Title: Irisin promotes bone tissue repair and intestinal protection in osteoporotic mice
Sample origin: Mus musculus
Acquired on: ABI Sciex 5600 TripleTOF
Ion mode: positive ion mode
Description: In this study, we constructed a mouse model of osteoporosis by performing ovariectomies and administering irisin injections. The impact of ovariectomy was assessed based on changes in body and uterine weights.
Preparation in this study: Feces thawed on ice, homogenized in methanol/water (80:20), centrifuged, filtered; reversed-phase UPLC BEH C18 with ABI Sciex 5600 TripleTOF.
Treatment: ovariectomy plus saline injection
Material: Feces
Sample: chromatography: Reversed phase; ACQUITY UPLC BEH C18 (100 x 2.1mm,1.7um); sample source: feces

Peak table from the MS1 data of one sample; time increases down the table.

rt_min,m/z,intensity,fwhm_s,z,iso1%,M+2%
7.55,112.5198,8.9e5,32,-,-,-
7.57,399.3261,6.6e6,6,1,30,4
7.57,84.5091,8.7e5,4,-,-,-
7.58,455.3157,3.5e6,6,1,28,-
7.60,265.2529,2.5e6,6,1,20,-
7.60,211.1406,1.1e6,9,-,-,-
7.65,102.5358,2.0e6,91,-,-,-
7.66,112.5197,8.7e5,6,-,-,-
7.72,223.9885,9.9e5,172,-,-,-
7.75,399.7701,1.2e6,129,-,-,-
7.76,324.2900,1.3e6,8,1,27,-
7.77,110.5220,1.7e6,33,-,-,-
7.80,112.5198,9.0e5,9,-,-,-
7.89,299.2583,4.6e6,8,1,18,-
7.97,110.5220,1.5e6,19,-,-,-
7.97,424.7777,9.8e5,108,-,-,-
7.97,109.5219,9.3e5,128,-,-,-
7.98,441.3727,3.9e6,6,1,31,5
8.00,423.3624,1.5e6,7,-,-,-
8.00,112.5198,9.6e5,21,-,-,-
8.01,329.1596,3.0e6,11,1,19,-
8.01,361.2224,1.5e6,15,1,22,-
8.02,425.2148,5.9e6,11,1,23,4
8.02,448.2908,1.3e6,12,-,-,-
8.02,502.3375,1.2e6,12,1,27,-
8.02,441.1889,9.4e5,9,1,28,-
8.03,340.2848,1.1e6,12,1,24,-
8.04,262.1203,9.5e5,9,2,37,-
8.20,457.3316,5.6e6,6,1,31,4
8.20,177.1641,4.6e6,6,1,14,-
8.20,309.6826,1.4e6,6,2,38,-
8.33,110.5220,1.3e6,5,-,-,-
8.34,758.5692,5.1e6,188,1,49,-
8.34,813.6830,1.2e6,163,-,-,-
8.36,439.3571,9.3e5,7,1,32,-
8.40,110.5221,1.4e6,17,-,-,-
8.42,112.5198,9.3e5,6,-,-,-
8.45,355.2847,1.0e6,12,-,-,-
8.51,112.5198,1.0e6,5,-,-,-
8.56,735.5724,1.0e6,163,-,-,-
8.60,112.5198,1.0e6,6,-,-,-
8.64,110.5220,1.3e6,20,-,-,-
8.67,112.5198,9.5e5,9,-,-,-
8.81,812.6123,6.1e6,155,-,-,-
8.81,762.5914,3.2e6,149,1,21,-
8.81,87.3998,2.1e6,153,-,-,-
8.81,90.0664,1.2e6,138,-,-,-
8.83,256.2637,1.1e6,17,-,-,-
8.86,100.1091,1.1e6,31,-,-,-
8.91,112.5198,9.9e5,30,-,-,-
8.93,84.5092,1.4e6,135,-,-,-
8.95,87.5113,9.9e5,111,-,-,-
8.99,110.5219,9.8e5,3,-,-,-
9.01,834.6012,4.7e6,150,1,56,-
9.01,813.6190,2.4e6,146,-,-,-
9.01,734.5700,2.1e6,153,-,-,-
9.01,772.5848,9.2e5,118,1,52,-
9.04,814.6272,9.1e5,130,-,-,-
9.10,124.0871,8.0e6,4,-,-,-
9.21,110.5220,1.0e6,11,-,-,-
9.32,110.5220,9.6e5,6,-,-,-
9.36,110.5220,9.4e5,4,-,-,-
9.43,112.5197,1.2e6,7,-,-,-
9.43,110.5220,9.3e5,3,-,-,-
9.47,110.5220,1.1e6,4,-,-,-
9.49,101.1095,8.7e5,13,-,-,-
9.57,113.0712,1.1e6,3,-,-,-
9.58,110.5220,1.2e6,13,-,-,-
9.58,111.5193,1.0e6,155,-,-,-
9.59,90.5075,3.4e6,119,-,-,-
9.61,99.5127,4.7e6,173,-,-,-
9.61,139.9880,2.3e6,185,-,-,-
9.63,111.5222,3.9e6,49,-,-,-
9.63,383.3675,2.0e6,34,1,30,-
9.63,100.5102,1.9e6,169,-,-,-
9.63,100.1158,1.8e6,8,-,-,-
9.63,131.5336,1.7e6,137,-,-,-
9.63,782.5682,1.6e6,140,-,-,-
9.63,809.5864,1.1e6,84,-,-,-
9.63,141.9835,9.6e5,166,-,-,-
9.64,184.9858,3.8e6,183,-,-,-
9.64,156.9908,1.7e6,209,-,-,-
9.64,186.9812,1.7e6,161,-,-,-
9.65,90.5075,3.8e6,13,-,-,-
9.66,808.5826,2.0e6,102,-,-,-
9.66,101.1095,1.1e6,7,-,-,-
9.67,91.5052,1.4e6,42,-,-,-
9.69,112.5199,1.6e6,34,-,-,-
9.71,113.0169,2.4e6,155,-,-,-
9.71,832.5823,1.2e6,69,-,-,-
9.72,139.1230,7.4e6,28,-,-,-
9.77,100.1158,2.5e6,11,-,-,-
9.79,110.5220,9.9e5,15,-,-,-
9.80,100.0959,1.2e6,100,-,-,-
9.86,140.1435,8.8e6,45,-,-,-
9.86,136.0217,5.2e6,203,-,-,-
9.93,139.1231,8.6e6,15,-,-,-
9.93,90.5075,2.8e6,15,-,-,-
10.01,85.0654,1.4e6,112,-,-,-
10.03,110.0716,1.2e6,8,-,-,-
10.04,128.1386,1.2e6,19,-,-,-
10.05,139.1231,9.2e6,11,-,-,-
10.05,113.0712,1.2e6,5,-,-,-
10.10,90.5075,2.0e6,5,-,-,-
10.12,83.0610,5.7e6,3,-,-,-
10.12,87.0923,4.5e6,34,-,-,-
10.12,101.0349,2.5e6,4,-,-,-
10.14,100.1158,2.7e6,8,-,-,-
10.17,110.0203,6.1e6,3,-,-,-
10.18,90.5075,1.8e6,19,-,-,-
10.18,128.1386,1.3e6,10,-,-,-
10.18,112.5199,9.0e5,8,-,-,-
10.21,102.0917,7.1e6,119,-,-,-
10.22,87.0923,4.3e6,11,-,-,-
10.22,85.0483,1.0e6,155,-,-,-
10.23,83.0610,8.0e6,3,-,-,-
10.23,113.0712,4.0e6,2,-,-,-
10.23,140.0819,3.0e6,5,-,-,-
10.23,76.0400,1.9e6,12,-,-,-
10.23,110.0716,1.3e6,8,-,-,-
10.23,112.0873,9.2e5,3,-,-,-
10.27,142.1537,9.1e5,10,-,-,-
10.32,83.0610,6.8e6,2,-,-,-
10.32,113.0712,4.2e6,4,-,-,-
10.32,123.0793,3.4e6,4,-,-,-
10.32,101.0349,3.2e6,4,-,-,-
10.32,85.0402,3.2e6,3,-,-,-
10.32,99.0559,1.5e6,3,-,-,-
10.32,81.0454,8.8e5,9,-,-,-
10.34,88.0763,4.3e6,66,-,-,-
10.34,100.0961,1.5e6,3,-,-,-
10.36,111.0920,7.4e6,72,-,-,-
10.36,87.0923,4.6e6,6,-,-,-
10.36,110.0716,1.5e6,4,-,-,-
10.36,112.0873,1.4e6,3,-,-,-
10.36,126.1028,1.2e6,4,-,-,-
10.37,100.1158,3.2e6,12,-,-,-
10.38,75.1005,1.7e6,51,-,-,-
10.42,101.0349,4.2e6,3,-,-,-
10.42,101.0713,2.7e6,3,-,-,-
10.42,76.0400,1.6e6,3,-,-,-
10.44,128.1388,1.3e6,8,-,-,-
10.44,100.0960,1.3e6,10,-,-,-
10.48,100.1079,1.4e6,6,-,-,-
10.49,76.0400,2.1e6,4,-,-,-
10.50,171.1494,5.1e6,201,-,-,-
10.50,88.0763,4.4e6,30,-,-,-
10.50,155.1544,3.2e6,184,-,-,-
10.50,217.1050,1.1e6,178,-,-,-
10.50,128.1475,9.7e5,15,-,-,-
10.51,537.5359,2.1e6,48,-,-,-
10.52,113.0713,4.1e6,6,-,-,-
10.52,112.0508,1.2e6,6,-,-,-
10.57,85.0402,2.8e6,9,-,-,-
10.58,83.0610,8.3e6,3,-,-,-
10.58,113.0713,5.1e6,3,-,-,-
10.58,76.0400,2.7e6,3,-,-,-
10.58,140.0819,2.0e6,6,-,-,-
10.62,100.1095,3.4e6,15,-,-,-
10.63,559.5178,1.1e6,96,1,39,-
10.66,87.0923,5.0e6,16,-,-,-
10.69,111.0205,5.7e6,3,-,-,-
10.69,101.0349,5.0e6,4,-,-,-
10.69,100.1091,4.0e6,17,-,-,-
10.71,113.0713,4.6e6,4,-,-,-
10.73,111.0205,5.0e6,7,-,-,-
10.73,125.1075,1.7e6,191,1,8,-
10.76,87.0923,4.9e6,11,-,-,-
10.76,112.0873,1.2e6,6,-,-,-
10.76,81.0454,1.2e6,4,-,-,-
10.77,83.0611,7.2e6,4,-,-,-
10.77,85.0766,7.0e6,188,1,5,-
10.77,85.0403,3.7e6,9,-,-,-
10.77,101.0713,3.7e6,4,-,-,-
10.77,76.0400,3.2e6,3,-,-,-
10.77,99.0559,2.6e6,4,-,-,-
10.77,100.0640,1.9e6,4,-,-,-
10.77,115.0505,1.6e6,4,-,-,-
10.77,126.1029,1.0e6,6,-,-,-
10.77,139.0744,9.9e5,8,-,-,-
10.79,110.0716,1.4e6,6,-,-,-
10.82,75.1005,2.1e6,28,-,-,-
10.83,100.1158,3.7e6,9,-,-,-
10.83,140.0820,3.3e6,6,-,-,-
10.83,125.0843,1.1e6,17,-,-,-
10.85,76.0400,3.2e6,6,-,-,-
10.85,322.3054,1.4e6,154,-,-,-
10.87,99.0811,8.4e6,14,1,4,-
10.87,113.0713,6.4e6,6,-,-,-
10.87,100.0641,1.6e6,5,-,-,-
10.88,565.5668,1.2e6,91,-,-,-
10.89,115.0505,2.3e6,6,-,-,-
10.89,112.0509,1.9e6,17,-,-,-
10.91,139.1231,8.8e6,6,-,-,-
10.91,87.0923,4.9e6,11,-,-,-
10.93,101.0349,6.3e6,13,-,-,-
10.93,116.1073,9.9e5,185,-,-,-
10.95,123.0792,3.6e6,6,-,-,-
10.97,322.6396,1.1e6,6,-,-,-
10.98,140.0820,2.4e6,3,-,-,-
